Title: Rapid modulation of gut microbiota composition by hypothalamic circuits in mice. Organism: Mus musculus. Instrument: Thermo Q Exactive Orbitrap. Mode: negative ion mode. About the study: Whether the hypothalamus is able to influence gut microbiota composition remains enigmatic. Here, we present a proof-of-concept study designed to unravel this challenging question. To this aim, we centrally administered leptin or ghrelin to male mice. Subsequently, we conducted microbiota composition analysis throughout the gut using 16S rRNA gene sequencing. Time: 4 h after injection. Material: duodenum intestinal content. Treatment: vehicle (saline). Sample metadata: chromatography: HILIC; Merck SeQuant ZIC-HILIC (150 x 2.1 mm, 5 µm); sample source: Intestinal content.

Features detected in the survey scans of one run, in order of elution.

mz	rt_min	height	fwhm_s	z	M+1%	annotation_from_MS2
91.0045	0.35	5.8e7	13	-	-
149.9957	0.57	4.7e6	16	-	-
86.0002	0.57	1.2e6	33	-	-
86.0002	0.78	1.1e6	20	-	-
465.3052	0.84	2.6e7	10	-	-
265.1479	0.84	1.7e7	10	-	-
309.1743	0.84	5.5e6	10	-	-
293.1790	0.84	2.9e6	13	-	-
353.2005	0.84	2.1e6	13	-	-
325.1847	0.89	2.3e7	10	-	-
327.2333	0.89	6.5e6	10	-	-
303.2331	0.89	2.5e6	10	1	18
279.2330	0.89	2.4e6	10	-	-
389.2005	0.89	2.0e6	10	-	-
361.2024	0.89	1.9e6	17	-	-
397.2269	0.89	1.8e6	17	-	-
313.2388	0.95	5.1e7	14	-	-	C18H33O4-
311.1690	0.95	2.5e7	10	-	-	C17H27O3S-
297.1533	0.95	1.5e7	10	-	-
295.2281	0.95	5.9e6	10	-	-
399.2755	0.95	5.5e6	10	-	-
389.2465	0.95	2.5e6	14	1	24
375.1850	0.95	1.1e6	14	-	-
91.0044	1.00	9.7e7	14	1	0
112.9870	1.00	2.7e7	10	-	-
453.2859	1.00	2.5e6	17	-	-	cholic acid, C24H40O5 [M+HCOO]-
172.0990	1.00	1.7e6	17	-	-
68.9958	1.00	1.5e6	10	-	-
187.0984	1.00	1.1e6	17	-	-
498.2900	1.06	4.8e7	10	1	29
512.2689	1.06	2.5e7	10	1	28	C26H42NO7S-
149.9956	1.06	1.1e7	40	1	5
126.9372	1.12	1.5e6	53	-	-
331.1223	1.12	1.1e6	10	-	-	C15H23O6S-
128.9343	1.12	9.9e5	53	-	-
91.0044	1.17	7.4e7	33	1	3
121.0309	1.17	1.8e6	13	-	-
257.1760	1.17	9.1e5	17	-	-
221.0129	1.23	7.7e6	20	1	5
182.9895	1.29	1.1e8	20	1	3
228.9945	1.29	6.1e7	20	1	4
61.9883	1.29	1.2e7	13	-	-
514.2839	1.29	4.7e6	13	1	28
132.9930	1.29	2.2e6	23	-	-
68.9958	1.29	2.1e6	16	-	-
329.2334	1.29	1.6e6	13	1	19
125.9301	1.29	1.2e6	20	-	-
392.2291	1.29	1.1e6	10	-	-
129.0571	1.34	8.5e7	10	1	7
117.0571	1.34	5.0e7	10	-	-
172.0990	1.34	3.6e7	10	-	-
165.0567	1.34	2.5e7	10	-	-
131.0726	1.34	2.3e7	13	-	-
158.0834	1.34	1.4e7	10	-	-
103.0411	1.34	5.9e6	10	-	-
187.0984	1.34	5.7e6	13	-	-
143.0361	1.34	3.8e6	10	-	-
201.1139	1.34	1.6e6	13	-	-
137.0256	1.34	1.1e6	17	-	-
155.0362	1.34	1.1e6	19	-	-
185.1191	1.34	1.0e6	13	-	-
145.0882	1.34	9.5e5	10	-	-
141.0206	1.34	9.3e5	16	-	-
96.9609	1.34	9.2e5	13	-	-
202.1093	1.39	9.3e6	16	-	-
161.0831	1.39	4.9e6	10	-	-
293.1791	1.39	2.0e6	10	-	-
145.0518	1.39	1.9e6	16	-	-
465.3049	1.45	2.8e7	10	-	-
190.0552	1.45	1.2e7	13	-	-
144.0678	1.45	4.1e6	10	-	-
161.0467	1.45	3.4e6	13	-	-
188.0937	1.45	2.9e6	19	-	-
175.0985	1.45	2.5e6	13	-	-
451.2701	1.45	1.5e6	22	-	-
124.9563	1.45	1.5e6	13	-	-
235.0649	1.45	1.2e6	16	-	-
325.1842	1.45	1.1e6	10	-	-
112.9870	1.50	3.8e8	13	1	2
135.9722	1.50	4.8e7	9	1	2
179.0571	1.50	1.7e7	9	-	-
89.0228	1.50	6.4e6	16	-	-
178.0519	1.50	6.0e6	13	-	-
91.0293	1.50	5.8e6	13	-	-
296.9813	1.50	2.3e6	9	-	-
230.9974	1.50	2.1e6	13	-	-
86.0002	1.50	2.0e6	45	-	-
157.0517	1.50	1.7e6	23	-	-
311.1685	1.50	1.6e6	10	-	-
453.2855	1.50	1.6e6	13	-	-
321.2104	1.50	1.4e6	13	-	-
116.9085	1.50	1.2e6	13	-	-
131.0363	1.55	2.0e7	9	-	-
273.0201	1.55	1.5e7	22	1	6
130.0523	1.55	1.3e7	16	-	-
135.0312	1.55	8.3e6	16	-	-
385.2234	1.55	8.1e6	16	-	-	C20H33O7-
129.0207	1.55	8.1e6	19	1	5
175.0622	1.55	4.9e6	9	-	-
147.0675	1.55	3.8e6	13	-	-
255.0096	1.55	2.4e6	19	1	7
115.0414	1.61	2.1e6	16	-	-
363.0182	1.61	1.2e6	19	-	-
162.0242	1.61	1.2e6	16	-	-
321.0441	1.66	3.2e7	16	1	15
253.0177	1.66	1.0e7	13	1	11
337.0388	1.66	4.7e6	13	1	15
204.9818	1.66	4.6e6	16	-	-
132.8691	1.66	9.3e5	32	-	-
218.1040	1.72	3.4e7	13	1	9
90.0285	1.72	1.1e7	13	-	-
333.0076	1.72	5.7e6	13	-	-	C15H9O7S-
281.0989	1.72	4.8e6	13	-	-
254.0802	1.72	4.3e6	13	-	-
91.0293	1.72	1.9e6	16	-	-
137.0369	1.72	1.6e6	13	-	-
163.0260	1.72	1.6e6	10	-	-
207.0517	1.72	1.2e6	13	-	-
187.0257	1.72	1.2e6	13	-	-
308.1352	1.72	1.1e6	13	-	-
133.0519	1.77	1.9e6	16	-	-
188.0937	1.77	8.8e5	13	-	-
115.0050	1.82	6.2e6	10	-	-
241.1197	1.82	4.4e6	13	-	-	C11H17N2O4-
192.0345	1.82	2.7e6	13	1	6
159.0310	1.82	1.9e6	23	1	7
259.1298	1.82	1.2e6	16	-	-
201.0889	1.88	5.0e6	13	-	-
514.2838	1.88	4.2e6	23	1	29
274.0389	1.88	2.6e6	13	-	-
462.2858	1.88	2.2e6	10	-	-
267.0275	1.88	1.5e6	10	-	-
247.0282	1.88	1.1e6	13	-	-
117.0208	1.93	3.9e8	10	1	5
221.0129	1.93	2.3e7	13	1	5
253.0177	1.93	7.7e6	13	-	-
111.0214	1.93	6.5e6	13	-	-
482.2942	1.93	1.8e6	13	1	20
178.8814	1.93	1.2e6	16	-	-
478.2630	1.93	9.8e5	10	1	33
351.0912	1.93	8.9e5	10	-	-
264.0181	2.04	1.3e7	13	-	-
323.0621	2.04	4.3e6	10	1	10
75.0090	2.04	1.5e6	10	-	-
241.0125	2.09	6.6e7	10	1	8
173.0101	2.09	5.5e7	10	1	7
219.0152	2.09	3.8e7	10	1	8
142.9998	2.09	2.8e7	13	-	-
205.0360	2.09	2.4e7	10	1	7
295.0672	2.09	2.2e7	13	-	-
251.0410	2.09	2.0e7	10	1	9
263.0407	2.09	1.3e7	13	-	-
268.0308	2.09	1.2e7	13	1	7
126.9542	2.09	7.2e6	10	-	-
112.9893	2.09	6.0e6	10	1	3
129.0207	2.09	5.2e6	13	-	-
99.0097	2.09	5.1e6	19	1	5
145.0154	2.09	4.5e6	13	-	-
208.9864	2.09	4.1e6	10	-	-
319.0284	2.09	3.0e6	13	1	9
111.0101	2.09	2.3e6	13	-	-
236.0051	2.09	1.7e6	13	-	-
332.9790	2.09	1.6e6	10	-	-
116.0366	2.09	1.3e6	13	-	-
210.9836	2.09	1.3e6	13	-	-
85.0300	2.09	1.1e6	13	-	-
305.0701	2.15	4.2e6	16	1	12
75.0090	2.15	1.8e6	20	-	-
89.0251	2.20	5.5e7	39	1	3
161.0467	2.20	7.5e6	13	1	6	C6H9O5-
224.0570	2.20	1.6e6	10	1	13
188.0032	2.26	5.1e6	13	-	-
203.9978	2.26	2.5e6	13	-	-
181.0517	2.26	1.5e6	13	-	-
778.5714	2.26	1.4e6	13	1	45
349.0026	2.26	1.3e6	13	-	-
68.9958	2.26	9.5e5	17	-	-
115.0050	2.37	3.0e7	16	1	4
160.0627	2.37	5.5e6	16	1	6
231.0150	2.37	5.4e6	10	-	-
87.0094	2.37	2.7e6	10	-	-
179.0394	2.37	2.4e6	13	1	6
146.0471	2.37	2.2e6	13	-	-
71.0139	2.37	2.1e6	10	-	-
817.5037	2.37	1.4e6	13	1	56
232.0652	2.37	9.6e5	13	1	13
179.0360	2.42	2.2e6	10	-	-
161.0103	2.42	1.1e6	13	-	-
387.2026	2.42	1.0e6	13	1	23	C19H31O8-
196.9770	2.48	4.3e7	16	1	4
203.0205	2.48	9.4e5	13	-	-
87.0094	2.53	2.6e7	20	1	4
343.1626	2.53	1.9e6	13	1	15
271.0044	2.53	1.0e6	20	-	-
406.1582	2.53	9.2e5	13	-	-
87.0094	2.59	3.7e7	16	1	3
61.9883	2.59	8.5e6	16	-	-
159.0310	2.59	5.7e6	13	1	7
510.2525	2.59	4.8e6	13	1	29
126.9373	2.59	4.4e6	16	-	-
217.0181	2.59	4.2e6	13	-	-
128.9343	2.59	2.9e6	16	-	-
133.0519	2.59	2.9e6	16	1	5
135.9722	2.59	2.3e6	29	-	-
197.0230	2.59	2.0e6	13	-	-
80.9753	2.59	1.9e6	13	-	-
319.0970	2.59	1.5e6	10	-	-
105.0205	2.59	1.5e6	16	-	-
769.5054	2.59	1.3e6	13	1	45
142.0521	2.59	1.2e6	13	-	-
145.0519	2.59	1.1e6	13	-	-
226.9969	2.59	1.1e6	30	1	7
554.3165	2.59	9.5e5	13	1	31
393.0651	2.59	9.3e5	16	1	21
91.0044	2.64	6.9e7	16	-	-
273.0074	2.64	3.3e7	16	1	10
496.2736	2.64	2.6e7	26	1	29
242.9970	2.64	4.8e6	13	1	10
494.2576	2.64	2.3e6	16	1	31
193.0511	2.64	1.4e6	13	1	10
187.0732	2.64	1.2e6	10	-	-
246.9919	2.64	9.5e5	13	-	-
206.9975	2.70	2.3e6	16	1	6
464.3016	2.75	3.3e6	13	1	25	glycocholic acid, C26H43NO6 [M-H]-
187.0257	2.75	1.0e6	20	1	9
128.0367	2.81	4.3e7	16	1	5
182.0467	2.81	3.9e6	16	1	8
190.0730	2.81	1.6e6	13	1	7
257.0780	2.81	8.9e5	13	-	-
215.1041	2.86	1.3e6	13	-	-
68.9958	2.86	9.6e5	55	-	-
160.0449	2.91	1.7e7	13	1	13
119.0363	2.91	4.3e6	13	-	-
481.2078	2.91	3.1e6	13	1	25
164.0520	2.91	2.5e6	13	-	-
245.0126	2.97	2.0e6	20	1	9
91.0044	3.02	7.9e7	29	-	-
89.0251	3.02	1.8e7	16	-	-
206.0464	3.02	5.9e6	13	1	10
231.0989	3.02	2.6e6	16	1	11
343.0819	3.02	1.6e6	13	-	-
193.0360	3.02	1.1e6	13	-	-
133.9930	3.02	1.1e6	16	-	-
274.9419	3.02	9.9e5	10	-	-
126.9063	3.08	5.9e7	13	-	-
110.9771	3.08	1.6e7	16	1	1
359.0111	3.08	2.0e6	13	-	-
172.9114	3.08	1.5e6	16	-	-
512.2855	3.19	9.7e5	26	-	-
103.0047	3.24	1.7e7	10	1	8
196.9769	3.24	1.1e7	13	1	5
512.2693	3.30	2.0e8	13	1	31	C26H42NO7S-
498.2899	3.30	1.5e8	13	1	30
333.0076	3.30	7.0e6	10	1	16
246.9919	3.30	6.2e6	13	1	7
216.9816	3.30	2.6e6	13	-	-
245.0126	3.30	1.5e6	13	-	-
86.0001	3.30	1.4e6	29	-	-
82.9723	3.30	1.1e6	10	-	-
496.2741	3.35	6.8e7	13	1	28
510.2528	3.35	9.2e6	10	1	26
498.2539	3.35	6.7e6	13	1	29
275.0229	3.35	6.4e6	13	1	9	Dihydro-ferulic acid sulfate, C10H12O7S [M-H]-
189.0413	3.35	4.6e6	13	1	8
194.0465	3.35	3.9e6	13	-	-	4-Hydroxyhippuric acid, C9H9NO4 [M-H]-
80.9753	3.35	3.5e6	13	-	-
126.9372	3.35	3.2e6	16	-	-
245.9843	3.35	2.5e6	13	-	-
286.9995	3.35	2.5e6	13	-	-
119.0362	3.35	2.2e6	16	-	-
528.2626	3.35	2.1e6	10	1	27
128.9343	3.35	2.1e6	19	-	-
365.0706	3.35	2.0e6	13	1	15
135.9722	3.35	1.9e6	23	-	-
214.0186	3.35	1.7e6	13	1	6
494.2579	3.35	1.7e6	13	1	26
545.2779	3.35	1.2e6	13	1	27
508.3276	3.35	1.0e6	13	1	35
133.0519	3.35	9.8e5	19	-	-
531.2992	3.35	9.2e5	13	-	-
161.0466	3.35	9.1e5	19	-	-
498.3050	3.35	9.0e5	62	-	-
381.1017	3.40	5.6e6	13	1	21
128.0366	3.40	2.7e6	23	-	-
218.9974	3.40	2.0e6	16	-	-
199.0731	3.40	1.2e6	13	-	-
203.0028	3.40	9.6e5	13	-	-
164.9873	3.45	3.4e6	19	1	5
185.0231	3.45	1.9e6	16	-	-
226.9969	3.45	9.5e5	13	-	-
91.0043	3.51	7.7e7	29	-	-
188.0573	3.51	1.8e7	16	1	7
146.0471	3.51	7.3e6	16	1	5
195.0517	3.51	3.0e6	16	1	6
209.0421	3.56	1.2e6	13	1	6
212.0418	3.56	1.1e6	23	1	5
149.0465	3.56	1.0e6	23	-	-
61.9883	3.67	2.0e7	16	-	-
146.0293	3.67	2.1e6	20	-	-
132.8691	3.67	1.2e6	29	-	-
254.0154	3.67	9.0e5	20	1	7
131.0474	3.73	1.2e6	13	-	-
142.0520	3.84	1.3e6	10	1	10
128.0366	3.89	1.2e6	16	-	-
258.9915	3.94	8.9e5	20	1	9
91.0043	4.11	7.7e7	23	1	2
61.9883	4.11	1.3e6	13	-	-
512.2691	4.22	3.7e7	20	1	28	C26H42NO7S-
212.0029	4.27	4.1e6	13	1	8
91.0044	4.33	7.3e7	13	-	-
496.2735	4.33	2.7e6	39	-	-
312.0950	4.38	4.9e6	13	1	11
217.0835	4.38	1.8e6	16	1	7
91.0044	4.44	8.0e7	13	-	-
103.0047	4.44	1.4e6	20	1	4
254.9818	4.49	1.0e7	23	1	7	C6H7O9S-
174.0417	4.49	2.8e6	16	1	5
135.0325	4.54	3.5e7	16	1	5
181.0377	4.54	9.7e5	16	1	5
747.5188	4.60	1.6e6	23	1	43
91.0044	4.65	7.9e7	10	1	2
185.0231	4.65	5.5e6	23	1	5
195.0517	4.65	2.8e6	36	1	5
149.0466	4.65	1.7e6	19	1	6
212.0418	4.65	1.2e6	16	1	5
128.9343	4.65	9.6e5	59	-	-
134.0485	4.71	5.4e6	16	1	5
187.0733	4.81	7.1e6	16	1	7
103.0047	4.81	1.4e6	36	-	-
291.0832	4.81	9.8e5	13	1	11
91.0044	4.87	8.4e7	32	-	-
147.0311	4.87	6.2e6	42	1	5
226.9969	4.87	3.2e6	23	1	5
117.0207	4.87	1.8e6	95	-	-
128.0366	4.87	1.3e6	62	-	-
254.0153	4.87	1.1e6	26	1	7
157.0284	4.87	1.0e6	13	-	-
68.9958	4.87	9.9e5	26	-	-
132.8691	4.87	9.7e5	23	-	-
61.9883	4.92	4.4e6	20	-	-
86.0001	4.92	1.3e6	39	-	-
105.0205	4.98	1.2e6	43	-	-
228.9945	5.09	3.2e7	297	-	-
289.0677	5.09	1.4e7	13	1	10
243.0623	5.09	8.4e6	13	1	8
279.0389	5.09	8.0e6	16	1	9
306.0579	5.09	5.9e6	16	1	10
395.0961	5.09	1.4e6	13	-	-
151.0273	5.14	5.2e7	13	1	5
666.3186	5.14	1.9e6	17	1	39
758.3577	5.14	1.7e6	17	1	41
68.9958	5.14	1.0e6	33	-	-
214.0224	5.14	1.0e6	17	-	-
173.0101	5.31	1.7e7	36	1	6
129.0207	5.31	3.8e6	33	-	-
230.9972	5.36	1.3e6	43	1	9
89.0251	5.42	5.5e6	10	-	-
128.0366	5.42	1.0e6	45	-	-
145.0154	5.47	1.5e6	13	-	-
91.0043	5.52	8.0e7	29	-	-
89.0251	5.52	5.8e6	36	-	-
168.9822	5.58	9.4e5	19	-	-
514.2850	5.74	1.1e8	32	1	31
500.2684	5.90	9.2e5	13	-	-
512.2694	6.01	1.1e8	20	1	30	C26H42NO7S-
515.2683	6.01	1.0e6	13	-	-
61.9883	6.06	1.4e6	39	-	-
510.2527	6.12	2.0e6	13	1	33
133.0155	6.17	3.4e6	17	1	5
61.9883	6.17	1.6e6	23	-	-
128.0366	6.17	1.1e6	56	-	-
203.0680	6.17	1.1e6	13	-	-
175.0257	6.17	1.0e6	13	-	-
91.0044	6.23	9.1e7	30	1	2
209.0673	6.23	4.5e6	17	1	6
91.0043	6.39	9.1e7	13	-	-
514.2850	6.45	1.2e8	23	1	30
766.5423	6.61	1.8e6	13	1	45
91.0043	6.67	9.2e7	13	-	-
89.0249	6.78	4.9e6	30	-	-
742.5405	6.78	1.4e6	13	1	49
91.0043	6.84	9.8e7	20	1	0
514.2849	6.95	3.3e8	16	1	31
128.5745	6.95	1.3e6	16	-	-
512.2683	7.00	5.0e6	13	1	33	C26H42NO7S-
528.2625	7.05	1.1e6	13	1	31
248.0801	7.05	1.1e6	13	-	-
180.9822	7.05	9.3e5	13	-	-
237.0255	7.11	4.8e6	16	1	8
173.0101	7.11	4.0e6	52	1	6
219.0151	7.11	1.8e6	62	1	7
111.0101	7.11	1.5e6	16	-	-
142.9997	7.11	1.4e6	62	1	6
132.8691	7.11	9.9e5	13	-	-
254.0156	7.16	1.6e7	16	1	6
226.9970	7.16	1.6e7	16	1	6
129.0207	7.16	2.2e6	46	1	5
530.2784	7.16	2.1e6	17	1	30
236.0051	7.16	9.5e5	13	-	-
166.0190	7.22	6.3e6	13	-	-
